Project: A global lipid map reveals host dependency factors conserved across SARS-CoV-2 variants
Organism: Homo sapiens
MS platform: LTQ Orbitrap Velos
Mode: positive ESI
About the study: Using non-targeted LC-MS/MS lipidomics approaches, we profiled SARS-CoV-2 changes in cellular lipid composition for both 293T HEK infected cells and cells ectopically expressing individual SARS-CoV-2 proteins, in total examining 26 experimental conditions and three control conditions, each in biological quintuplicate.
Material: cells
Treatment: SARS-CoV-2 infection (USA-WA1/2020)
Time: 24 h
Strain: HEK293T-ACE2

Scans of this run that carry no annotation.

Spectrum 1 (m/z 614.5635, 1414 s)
597.5562 17
596.4926 100
586.7468 3
584.6646 6
582.5184 4
579.6567 8
578.6303 4
568.5934 3
556.6539 4
554.5397 5
367.3224 4
314.2609 3
264.2821 5
262.2626 8

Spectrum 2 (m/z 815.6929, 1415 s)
798.6328 6
797.8999 44
797.2537 13
779.8525 3
772.9861 1
771.6984 1
757.7936 3
755.7320 5
727.7639 2
656.6618 2
559.5317 2
186.1943 5
185.0381 25
183.9972 100

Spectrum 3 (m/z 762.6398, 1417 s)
745.6675 4
744.6746 15
743.7092 7
726.6920 3
703.7271 1
702.6200 2
184.0211 100

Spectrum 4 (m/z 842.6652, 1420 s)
825.7939 1
824.7639 18
823.8730 11
806.4645 2
796.7982 3
795.7516 2
783.6385 2
782.8647 2
780.9702 2
768.8293 1
753.8436 2
558.4929 2
524.5033 1
184.0215 100

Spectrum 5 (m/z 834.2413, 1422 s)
417.0370 22
415.0392 20
359.0301 26
357.0695 66
356.0724 51
355.0718 100
301.0610 24
299.0633 57
285.0110 22
281.0525 35
239.0962 35
225.0441 25
221.0854 53
149.0456 52

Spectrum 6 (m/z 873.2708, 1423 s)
854.8347 70
839.6319 18
838.9884 24
812.7973 19
807.5748 16
732.6049 73
731.5938 100
709.6149 18
557.7828 16
185.0771 30
184.0738 65
164.0088 76
120.9662 46
109.1013 34

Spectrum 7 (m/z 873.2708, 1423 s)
855.7174 36
854.7465 100
837.8127 6
836.7735 11
830.6604 7
829.7114 12
828.9752 8
826.9952 7
814.7750 8
813.7115 7
812.8356 18
798.8061 6
732.6718 13
731.6741 18

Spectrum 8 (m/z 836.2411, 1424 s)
652.6028 29
361.0280 30
359.0674 30
358.0693 36
357.0696 100
356.0724 47
355.0716 49
301.0606 46
300.0639 31
299.0630 48
239.0961 30
223.0825 29
221.0854 44
149.0455 53

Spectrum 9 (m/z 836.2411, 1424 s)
776.6043 16
506.1981 9
505.1368 14
431.0602 14
359.0567 30
358.0624 40
357.0739 100
356.0706 58
355.0511 55
283.0374 24
282.0643 17
281.0241 20
268.9547 12
266.9087 11

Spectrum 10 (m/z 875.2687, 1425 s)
857.7492 80
856.8894 100
856.1609 35
839.8356 15
838.7751 14
815.7806 27
812.9172 13
796.7242 14
757.0399 24
733.6191 17
721.2515 19
641.7194 31
621.6920 17
184.0170 59

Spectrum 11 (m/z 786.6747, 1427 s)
769.0469 2
768.7505 10
400.0614 2
372.2631 2
372.2216 2
334.0197 2
244.0714 2
227.9648 2
184.0742 100
151.1489 2
125.0003 2
123.1178 3
109.1020 3
95.0863 3

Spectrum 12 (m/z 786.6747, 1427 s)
769.7326 7
768.6722 100
750.8511 5
744.6851 4
742.5625 3
740.8047 4
726.8644 9
725.9103 2
724.8157 3
698.7137 4
645.5471 14
606.8765 4
606.0742 3
184.1889 15

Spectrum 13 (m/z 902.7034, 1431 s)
885.8599 14
884.8037 61
883.9176 50
883.2957 8
870.8076 5
867.6696 9
866.8547 7
865.8190 10
856.0519 4
842.8588 16
842.0516 8
839.7745 5
592.5721 5
184.0127 100

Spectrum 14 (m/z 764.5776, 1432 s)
748.6171 6
747.6252 27
746.6693 100
745.6981 46
729.6829 12
728.4542 12
719.7333 7
706.6813 7
704.6948 18
703.7401 7
640.5085 8
623.5863 30
597.5594 6
184.1117 8

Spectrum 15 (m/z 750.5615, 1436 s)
733.6054 25
732.6050 100
731.6500 65
715.6658 10
714.6025 12
713.6594 8
690.6423 12
689.8069 9
686.9128 7
663.6110 16
662.8469 10
387.3453 10
364.3344 7
184.0625 17

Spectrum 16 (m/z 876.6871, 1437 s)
859.8240 7
858.7606 31
857.7542 15
841.9871 3
840.8710 4
839.6953 2
817.7313 3
816.6817 4
815.9328 2
813.8726 2
735.6917 27
566.5674 4
526.3098 3
184.0029 100

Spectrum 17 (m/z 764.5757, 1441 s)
747.6976 13
746.6566 60
745.7242 22
729.7455 6
728.7684 8
708.0726 4
705.6477 3
704.5555 8
703.7961 3
687.8224 3
640.6904 100
623.6445 6
322.3532 10
184.0915 5

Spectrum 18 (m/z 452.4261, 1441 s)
452.5396 1
452.5201 1
452.4265 100
452.3450 6
451.4148 25
451.3211 1

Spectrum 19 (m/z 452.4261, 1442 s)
452.4318 100
435.3417 7
434.3473 31
433.4294 4
417.3374 2
416.2075 2
399.4557 1
395.4592 1
394.3871 1
392.2327 4
382.3583 1
331.1353 1
282.2596 1
123.0977 2

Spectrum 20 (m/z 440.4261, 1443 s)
440.4263 100
384.1461 3
328.0826 1
327.0797 1

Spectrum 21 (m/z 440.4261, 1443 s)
423.2988 27
422.2635 100
405.2958 8
404.3387 13
394.3467 6
385.3534 6
384.1896 93
383.2208 27
382.3652 9
380.3784 10
349.4217 6
344.3614 4
309.3421 5
266.2059 5

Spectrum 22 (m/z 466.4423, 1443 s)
466.5575 1
466.5403 1
466.4956 3
466.4422 100
466.3574 6
465.4305 36
465.3340 1

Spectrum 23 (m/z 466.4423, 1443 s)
449.3984 12
448.4043 100
447.3897 22
430.4196 10
423.8425 3
408.4073 3
406.3952 9
378.3141 4
336.3927 5
235.2400 3
194.1382 3
179.2040 3
152.1268 3
151.1939 3

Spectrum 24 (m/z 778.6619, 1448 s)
761.6946 2
760.6734 13
759.9346 1
759.0500 1
743.6968 2
742.7094 2
735.7400 1
719.8638 1
718.9025 2
718.1003 1
540.4059 1
186.0832 9
185.0404 23
184.0628 100

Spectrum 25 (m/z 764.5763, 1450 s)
747.6057 39
746.6713 100
745.8580 69
729.6831 23
728.7227 14
721.6224 14
719.7525 9
704.5542 19
700.8389 8
690.7358 12
666.6113 16
665.7675 8
640.6467 32
623.5966 9

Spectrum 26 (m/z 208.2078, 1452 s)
190.1165 53
180.1522 46
166.1141 100
163.0782 5
152.1467 40
149.1148 23
146.9598 9
138.1144 9
123.9606 14

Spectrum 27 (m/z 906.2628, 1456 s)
429.0907 29
415.0386 20
400.9865 14
359.0302 87
355.0717 100
341.0195 51
299.0632 54
285.0110 32
281.0524 33
239.0961 38
225.0440 43
221.0854 56
167.0562 12
149.0456 48

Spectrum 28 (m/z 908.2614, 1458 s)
361.0276 44
360.0308 44
359.0296 85
357.0690 60
356.0717 50
355.0713 100
341.0189 44
299.0628 60
285.0106 33
281.0522 35
239.0959 45
225.0437 53
221.0852 69
149.0453 66

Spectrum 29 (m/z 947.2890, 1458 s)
822.2911 2
801.9780 2
688.3595 2
612.4442 2
504.1219 2
498.3741 2
445.7238 2
357.7552 2
259.2602 2
185.0765 4
184.0741 100
109.1010 2
97.9302 2
95.9282 2

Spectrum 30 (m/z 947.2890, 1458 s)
930.7433 9
929.8004 90
928.8557 100
928.2138 11
912.6016 8
911.8156 18
910.8121 27
900.4595 8
887.7216 11
886.5873 33
869.3928 8
807.0615 10
685.5148 8
365.3556 8
